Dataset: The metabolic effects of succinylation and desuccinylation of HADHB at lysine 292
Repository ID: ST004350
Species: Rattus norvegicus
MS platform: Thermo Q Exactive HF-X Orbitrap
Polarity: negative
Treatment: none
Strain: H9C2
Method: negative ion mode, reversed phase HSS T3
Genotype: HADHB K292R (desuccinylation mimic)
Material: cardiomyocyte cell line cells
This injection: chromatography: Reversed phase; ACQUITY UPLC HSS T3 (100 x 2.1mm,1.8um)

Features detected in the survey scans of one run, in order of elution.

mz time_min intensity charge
720.8691 4.61 1.3e6 2
275.0957 4.61 9.2e5 -
470.1413 4.61 7.8e5 -
98.9729 4.61 7.5e5 -
554.2145 4.62 1.6e6 -
226.1438 4.62 1.5e6 -
141.0547 4.62 9.0e5 -
514.1680 4.62 8.7e5 -
127.0137 4.62 6.1e5 -
100.0030 4.62 5.5e5 -
159.1015 4.64 6.0e6 -
317.0149 4.64 5.6e6 -
181.1224 4.64 9.6e5 -
158.0893 4.64 7.3e5 -
241.1071 4.64 6.0e5 -
223.0954 4.65 1.2e6 -
156.0657 4.65 5.7e5 -
111.0803 4.65 4.6e5 -
168.1022 4.66 2.2e6 -
316.1580 4.66 1.7e6 -
208.9833 4.66 1.2e6 -
322.1657 4.66 1.1e6 -
269.1390 4.66 1.1e6 -
87.0110 4.66 4.5e5 -
126.0301 4.66 4.3e5 -
160.0608 4.66 4.3e5 -
177.0550 4.67 4.9e6 1
189.1127 4.67 1.7e6 -
133.0647 4.67 1.0e6 -
576.2226 4.67 7.8e5 -
153.0544 4.67 7.7e5 -
318.0190 4.67 7.5e5 -
319.0114 4.67 5.7e5 -
209.0663 4.67 5.0e5 -
219.1058 4.69 2.4e6 -
96.9757 4.69 6.4e5 -
382.5501 4.69 5.5e5 -
384.1455 4.69 5.2e5 -
245.1389 4.69 4.7e5 -
96.9209 4.69 4.3e5 -
241.1441 4.69 4.2e5 -
137.0345 4.70 5.1e6 -
253.1068 4.70 3.6e6 1
156.9900 4.70 2.1e6 -
231.1232 4.70 5.7e5 -
259.1188 4.70 5.6e5 -
213.1856 4.70 5.6e5 -
377.0909 4.70 5.0e5 -
94.9893 4.70 4.3e5 -
289.1003 4.71 3.7e6 1
168.0297 4.71 2.3e6 -
142.0193 4.71 1.9e6 -
139.1116 4.71 1.5e6 -
391.0507 4.71 7.9e5 -
369.0667 4.71 6.9e5 -
176.0917 4.71 6.6e5 -
301.2013 4.71 6.4e5 -
117.0335 4.71 5.7e5 -
112.9895 4.71 4.2e5 -
211.1330 4.73 3.7e6 1
415.0929 4.73 1.2e6 -
431.0683 4.73 8.4e5 -
119.9459 4.73 5.4e5 -
231.9784 4.73 4.9e5 -
239.0902 4.73 4.7e5 -
271.1541 4.74 1.3e6 -
339.1440 4.74 8.1e5 -
256.9942 4.74 7.8e5 -
169.0496 4.74 7.6e5 -
140.0106 4.74 5.9e5 -
261.9609 4.74 5.3e5 -
137.0595 4.74 4.8e5 -
160.8917 4.74 4.5e5 -
232.9742 4.75 3.9e6 -
277.1074 4.75 1.9e6 -
281.1395 4.75 1.3e6 -
229.1435 4.75 8.6e5 -
460.2110 4.75 8.3e5 -
434.1303 4.75 6.4e5 -
344.9779 4.75 4.5e5 -
181.0497 4.75 4.5e5 -
180.0295 4.76 2.2e6 -
160.8413 4.76 1.1e6 -
283.4538 4.76 4.7e5 -
136.8616 4.76 4.5e5 -
198.0399 4.77 5.4e5 -
207.1036 4.77 5.2e5 -
187.1335 4.79 3.3e6 -
88.0110 4.79 6.0e5 -
153.0910 4.79 5.1e5 -
212.9098 4.79 4.1e5 -
163.0752 4.80 1.1e6 -
342.1473 4.80 5.2e5 -
316.9791 4.80 4.7e5 -
187.0003 4.80 4.6e5 -
192.0647 4.80 4.2e5 -
340.1223 4.81 2.6e6 1
492.1239 4.81 1.6e6 -
279.1240 4.81 1.6e6 -
524.9290 4.81 7.6e5 -
240.0803 4.81 6.8e5 -
123.0077 4.81 6.2e5 -
272.0886 4.81 5.9e5 -
223.0830 4.81 5.6e5 -
188.9507 4.81 5.0e5 -
285.0336 4.82 3.0e6 -
236.0952 4.82 7.5e5 -
259.1125 4.82 6.4e5 -
267.1228 4.84 5.8e5 -
132.0292 4.84 5.6e5 -
259.1551 4.84 5.6e5 -
365.1165 4.85 3.7e6 1
287.1399 4.85 1.0e6 -
300.1066 4.85 1.0e6 -
184.1043 4.85 9.3e5 -
95.0240 4.85 6.3e5 -
273.4743 4.85 6.2e5 -
83.0241 4.85 6.0e5 -
236.0777 4.85 5.5e5 -
242.1752 4.85 5.4e5 -
140.0345 4.85 5.0e5 -
91.0274 4.85 4.8e5 -
94.0287 4.85 4.4e5 -
600.3258 4.85 4.2e5 -
402.0094 4.85 4.2e5 -
253.1438 4.86 2.4e6 -
186.1657 4.86 1.9e6 -
302.1069 4.86 1.5e6 -
207.1414 4.86 1.4e6 -
259.0096 4.86 9.9e5 -
284.1333 4.86 9.4e5 -
193.0897 4.86 8.4e5 -
162.8928 4.86 8.0e5 -
116.0422 4.86 6.2e5 -
260.1034 4.86 4.9e5 -
170.0444 4.86 4.9e5 -
124.1321 4.87 5.3e6 -
193.0984 4.87 2.6e6 -
154.0913 4.87 1.8e6 -
299.0956 4.87 1.6e6 -
181.0858 4.87 5.4e5 -
171.0269 4.89 1.5e6 -
361.0420 4.89 8.2e5 -
99.0440 4.89 8.0e5 -
144.0291 4.89 5.2e5 -
144.1098 4.89 4.5e5 -
547.9580 4.90 2.1e6 -
278.1426 4.90 1.9e6 -
166.0133 4.90 1.8e6 -
230.1216 4.90 1.6e6 -
197.0797 4.90 1.4e6 -
102.0267 4.90 8.3e5 -
179.0701 4.90 4.9e5 -
229.0502 4.90 4.2e5 -
213.1124 4.91 2.4e6 -
246.1701 4.91 1.5e6 -
207.0687 4.91 8.2e5 -
514.1680 4.91 6.7e5 -
247.0972 4.91 5.9e5 -
78.9607 4.91 4.4e5 -
121.1014 4.91 4.2e5 -
147.0441 4.92 3.4e6 -
106.9796 4.92 1.1e6 -
274.2014 4.92 1.0e6 -
112.9982 4.92 7.0e5 -
273.1708 4.92 5.3e5 -
345.2270 4.92 4.3e5 -
556.2306 4.94 1.8e6 1
235.1002 4.94 5.7e5 -
125.0594 4.94 5.4e5 -
143.9903 4.94 4.7e5 -
351.1115 4.95 1.6e6 -
283.1371 4.95 1.1e6 -
223.0185 4.95 1.0e6 -
370.1679 4.95 8.8e5 -
192.9575 4.95 7.3e5 -
178.0862 4.96 1.5e6 -
127.0503 4.96 4.6e5 -
208.0624 4.96 4.2e5 -
167.0704 4.97 1.6e6 -
127.0388 4.97 1.1e6 -
330.1744 4.97 1.0e6 -
210.9301 4.99 1.1e6 -
136.8616 4.99 4.8e5 -
160.8918 4.99 4.6e5 -
544.1768 4.99 4.5e5 -
279.1214 5.00 1.7e6 -
231.1235 5.00 5.8e5 -
616.2936 5.00 5.4e5 -
254.9587 5.00 5.0e5 -
125.0961 5.01 5.3e6 1
163.0917 5.01 1.1e6 -
243.1236 5.01 1.0e6 -
157.0129 5.01 6.5e5 -
559.2342 5.01 5.7e5 -
334.5757 5.01 5.5e5 -
211.0966 5.02 1.3e6 -
261.9611 5.02 5.1e5 -
167.1065 5.02 4.9e5 -
119.0381 5.05 7.1e5 -
